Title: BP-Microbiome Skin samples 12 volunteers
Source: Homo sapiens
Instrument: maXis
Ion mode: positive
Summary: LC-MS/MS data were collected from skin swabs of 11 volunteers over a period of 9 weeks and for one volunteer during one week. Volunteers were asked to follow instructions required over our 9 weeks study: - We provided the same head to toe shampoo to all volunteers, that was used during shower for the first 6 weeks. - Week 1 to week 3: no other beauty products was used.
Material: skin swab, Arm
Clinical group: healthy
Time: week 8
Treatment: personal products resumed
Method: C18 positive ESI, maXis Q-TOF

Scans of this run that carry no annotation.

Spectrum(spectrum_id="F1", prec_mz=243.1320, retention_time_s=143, mass_to_charge=[95.048, 131.038, 132.100, 135.078, 156.106, 164.148, 174.071, 197.132, 198.135, 201.059, 202.149, 207.137, 209.078, 209.113, 237.087], h=[0.676, 0.240, 0.789, 0.775, 0.930, 0.169, 0.662, 0.507, 0.535, 0.549, 0.254, 0.648, 1.000, 0.662, 0.451])

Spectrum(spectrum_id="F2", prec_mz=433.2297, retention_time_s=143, mass_to_charge=[86.034, 95.081, 97.039, 159.088, 169.113, 183.063, 225.073, 246.025, 256.135, 257.132, 285.128, 298.139, 302.135, 303.139, 390.673, 417.065, 431.131, 433.236], h=[0.480, 0.459, 0.385, 0.432, 0.439, 0.432, 0.385, 0.439, 0.453, 0.378, 0.406, 0.426, 1.000, 0.493, 0.412, 0.446, 0.392, 0.683])

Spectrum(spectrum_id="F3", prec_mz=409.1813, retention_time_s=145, mass_to_charge=[120.079, 149.132, 221.156, 283.077, 342.052, 346.087, 351.053, 364.829, 364.965, 365.197, 368.228, 374.241, 385.231, 389.170, 391.035, 406.797, 407.206, 409.180], h=[0.228, 0.386, 0.254, 0.239, 0.325, 0.259, 0.223, 0.294, 0.249, 0.239, 0.244, 0.269, 0.228, 0.294, 0.457, 0.228, 0.259, 1.000])

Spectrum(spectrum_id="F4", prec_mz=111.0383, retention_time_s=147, mass_to_charge=[87.006, 89.505, 90.524, 91.225, 91.394, 91.778, 92.179, 98.510, 100.301, 100.507, 107.517, 108.536], h=[0.435, 0.362, 0.316, 0.102, 0.203, 0.113, 0.056, 1.000, 0.152, 0.384, 0.305, 0.407])

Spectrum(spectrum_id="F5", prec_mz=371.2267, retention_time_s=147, mass_to_charge=[86.098, 89.060, 91.050, 133.085, 133.108, 147.063, 161.116, 177.106, 195.103, 205.204, 218.163, 221.136, 225.112, 265.164, 313.202, 327.152, 331.206, 371.230], h=[0.192, 1.000, 0.208, 0.400, 0.212, 0.231, 0.227, 0.200, 0.231, 0.188, 0.173, 0.177, 0.169, 0.173, 0.177, 0.173, 0.215, 0.815])

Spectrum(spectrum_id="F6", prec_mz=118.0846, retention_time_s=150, mass_to_charge=[80.035, 93.914, 99.943, 118.086], h=[0.213, 0.353, 0.193, 1.000])

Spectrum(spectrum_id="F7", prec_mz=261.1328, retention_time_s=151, mass_to_charge=[100.930, 128.966, 147.068, 152.069, 163.108, 187.100, 197.135, 199.155, 202.016, 207.136, 209.156, 217.084, 225.103, 225.198, 227.133, 242.128, 243.119, 245.128], h=[0.444, 0.426, 0.380, 0.333, 0.398, 0.361, 0.565, 0.333, 0.389, 0.426, 0.676, 0.333, 0.352, 0.639, 0.491, 0.491, 0.528, 1.000])

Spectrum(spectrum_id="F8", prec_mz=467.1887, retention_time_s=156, mass_to_charge=[86.095, 140.066, 148.044, 155.102, 156.111, 159.076, 159.098, 176.047, 179.114, 183.071, 199.127, 226.139, 231.062, 234.149, 282.138, 370.221, 465.266, 467.188], h=[0.167, 0.188, 0.192, 0.170, 0.248, 0.209, 0.174, 0.220, 0.167, 0.167, 0.184, 0.163, 0.181, 0.181, 0.184, 0.188, 0.195, 1.000])

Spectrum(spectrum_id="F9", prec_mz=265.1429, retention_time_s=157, mass_to_charge=[133.060, 147.025, 163.001, 173.128, 175.077, 186.082, 187.073, 191.100, 193.059, 202.117, 206.933, 207.142, 209.084, 231.117, 240.121, 246.144, 246.921, 247.193], h=[0.680, 0.560, 0.573, 0.533, 0.826, 1.000, 0.627, 0.613, 0.880, 0.453, 0.587, 0.533, 0.480, 0.680, 0.667, 0.640, 0.573, 0.826])

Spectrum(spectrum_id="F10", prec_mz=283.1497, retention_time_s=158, mass_to_charge=[115.085, 123.115, 135.115, 183.098, 203.065, 220.214, 221.192, 243.054, 247.134, 248.251, 249.091, 261.066, 267.178, 269.187, 281.134, 281.207, 283.150], h=[0.570, 0.630, 0.720, 0.850, 0.460, 0.530, 0.420, 0.400, 0.470, 0.690, 0.440, 0.610, 0.640, 0.510, 0.510, 0.230, 1.000])

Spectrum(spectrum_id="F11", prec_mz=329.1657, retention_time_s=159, mass_to_charge=[97.028, 107.048, 121.103, 127.072, 149.054, 183.033, 187.111, 189.130, 225.124, 233.122, 245.043, 247.079, 250.077, 257.108, 269.138, 273.120, 297.076, 316.089], h=[0.469, 1.000, 0.549, 0.575, 0.469, 0.478, 0.513, 0.672, 0.734, 0.469, 0.929, 0.478, 0.478, 0.478, 0.867, 0.487, 0.478, 0.496])

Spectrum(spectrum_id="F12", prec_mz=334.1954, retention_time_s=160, mass_to_charge=[120.064, 147.081, 149.056, 150.070, 160.132, 161.156, 173.123, 215.137, 227.172, 245.051, 247.163, 271.138, 274.951, 275.037, 290.104, 292.152, 316.184, 317.179], h=[0.473, 0.636, 1.000, 0.491, 0.718, 0.609, 0.609, 0.482, 0.527, 0.464, 0.827, 0.536, 0.446, 0.600, 0.545, 0.527, 0.618, 0.591])

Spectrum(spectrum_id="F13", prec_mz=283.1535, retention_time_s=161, mass_to_charge=[99.081, 121.065, 155.070, 181.053, 189.129, 195.172, 212.130, 218.078, 222.012, 223.139, 228.104, 229.147, 238.043, 263.135, 265.054, 265.132, 267.126, 283.150], h=[0.285, 0.274, 0.312, 0.344, 0.237, 0.290, 0.290, 0.231, 0.274, 0.296, 0.258, 0.274, 0.253, 0.339, 0.301, 0.296, 0.301, 1.000])

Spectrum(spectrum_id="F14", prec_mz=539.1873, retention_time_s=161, mass_to_charge=[115.965, 152.066, 158.114, 182.045, 191.105, 209.144, 224.078, 225.115, 236.145, 255.145, 267.130, 271.101, 289.160, 397.227, 478.936, 479.132, 536.329, 539.185], h=[0.249, 0.316, 0.280, 0.280, 0.332, 0.326, 0.295, 0.233, 0.270, 0.306, 0.301, 0.321, 0.233, 0.264, 0.259, 0.347, 0.285, 1.000])

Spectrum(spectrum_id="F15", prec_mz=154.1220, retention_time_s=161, mass_to_charge=[110.033, 120.998, 125.954, 130.981, 131.970, 135.946, 137.096, 143.041, 154.119], h=[0.358, 0.416, 0.248, 0.401, 0.358, 0.285, 0.409, 0.540, 1.000])

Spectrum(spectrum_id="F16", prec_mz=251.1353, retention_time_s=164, mass_to_charge=[103.037, 127.068, 131.090, 138.967, 143.117, 158.087, 173.115, 176.096, 184.067, 191.102, 192.021, 192.108, 197.126, 208.105, 217.139, 218.084, 231.132, 233.134], h=[0.545, 0.475, 0.495, 0.677, 0.566, 0.606, 0.445, 0.434, 0.525, 0.768, 0.687, 1.000, 0.556, 0.485, 0.445, 0.697, 0.495, 0.556])

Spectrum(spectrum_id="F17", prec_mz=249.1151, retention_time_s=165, mass_to_charge=[121.098, 129.093, 144.061, 161.063, 161.093, 162.038, 163.044, 167.111, 174.069, 175.098, 187.095, 191.108, 215.128, 217.096, 227.103, 231.049, 231.119, 249.114], h=[0.145, 0.151, 0.205, 0.159, 0.148, 0.140, 0.200, 0.159, 0.153, 0.142, 0.164, 0.178, 0.140, 0.156, 0.186, 0.186, 0.269, 1.000])

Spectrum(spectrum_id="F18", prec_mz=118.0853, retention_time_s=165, mass_to_charge=[108.858, 118.085], h=[0.019, 1.000])

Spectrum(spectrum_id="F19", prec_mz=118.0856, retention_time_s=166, mass_to_charge=[107.997, 118.084], h=[0.088, 1.000])

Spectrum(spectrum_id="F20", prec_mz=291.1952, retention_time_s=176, mass_to_charge=[89.061, 98.071, 133.085, 144.077, 175.059, 175.095, 176.060, 177.063, 177.115, 182.061, 196.081, 209.161, 210.111, 218.098, 257.127, 266.195, 274.171, 284.909], h=[0.433, 0.427, 0.687, 0.407, 0.427, 0.440, 0.427, 0.447, 0.473, 0.560, 0.453, 0.453, 0.433, 0.420, 0.407, 0.527, 1.000, 0.420])

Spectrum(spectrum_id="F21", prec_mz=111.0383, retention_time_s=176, mass_to_charge=[87.002, 88.020, 99.012], h=[1.000, 0.885, 0.951])

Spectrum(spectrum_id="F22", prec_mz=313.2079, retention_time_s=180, mass_to_charge=[89.059, 91.056, 102.069, 133.041, 133.084, 149.059, 164.104, 167.108, 168.104, 177.116, 199.119, 205.090, 221.133, 227.103, 270.238, 285.168, 296.180, 296.681], h=[0.863, 0.447, 0.351, 0.411, 0.845, 0.452, 0.387, 0.452, 0.607, 0.387, 0.428, 0.381, 0.452, 0.440, 0.363, 0.440, 1.000, 0.667])

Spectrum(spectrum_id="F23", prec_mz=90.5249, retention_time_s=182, mass_to_charge=[79.019, 88.022], h=[0.900, 1.000])

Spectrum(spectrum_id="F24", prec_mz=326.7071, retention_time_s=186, mass_to_charge=[80.051, 97.031, 102.063, 105.069, 107.068, 133.085, 135.078, 144.084, 168.039, 177.110, 178.986, 180.973, 203.051, 229.108, 243.168, 265.129, 290.161, 295.085], h=[0.941, 0.738, 0.762, 0.750, 0.655, 0.762, 0.750, 0.715, 0.691, 1.000, 0.774, 0.678, 0.678, 0.691, 0.655, 0.834, 0.726, 0.703])

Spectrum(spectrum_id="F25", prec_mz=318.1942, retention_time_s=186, mass_to_charge=[88.025, 89.057, 111.072, 134.105, 145.088, 167.035, 174.061, 174.969, 203.088, 209.046, 217.016, 219.165, 221.156, 263.082, 282.091, 283.150, 284.148, 299.073], h=[0.509, 0.500, 0.625, 0.500, 0.571, 0.500, 0.500, 0.562, 0.544, 0.741, 0.518, 0.607, 0.447, 1.000, 0.447, 0.482, 0.607, 0.482])

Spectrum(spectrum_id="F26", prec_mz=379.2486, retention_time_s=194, mass_to_charge=[115.111, 133.087, 140.075, 171.101, 179.075, 182.045, 188.097, 189.112, 190.114, 211.104, 258.090, 328.073, 343.219, 362.218, 362.721, 362.755, 371.228, 377.233], h=[0.616, 0.687, 0.566, 0.576, 0.717, 0.657, 0.717, 0.828, 0.657, 0.626, 0.637, 0.697, 0.586, 1.000, 0.566, 0.576, 0.626, 0.646])

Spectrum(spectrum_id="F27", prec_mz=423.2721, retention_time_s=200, mass_to_charge=[89.058, 89.070, 133.085, 155.097, 175.117, 178.107, 235.102, 294.843, 298.170, 315.136, 317.717, 362.724, 369.724, 377.054, 406.241, 414.753, 415.258, 417.241], h=[0.671, 0.426, 1.000, 0.381, 0.374, 0.374, 0.374, 0.381, 0.406, 0.497, 0.439, 0.394, 0.432, 0.387, 0.465, 0.684, 0.671, 0.458])

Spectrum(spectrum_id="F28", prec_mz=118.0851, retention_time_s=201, mass_to_charge=[117.964, 118.085, 118.109, 118.520], h=[0.181, 1.000, 0.181, 0.109])

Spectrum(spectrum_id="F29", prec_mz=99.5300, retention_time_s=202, mass_to_charge=[79.017, 82.021, 97.026], h=[1.000, 0.622, 0.778])

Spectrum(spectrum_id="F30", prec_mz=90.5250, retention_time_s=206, mass_to_charge=[79.017, 81.014], h=[1.000, 0.621])
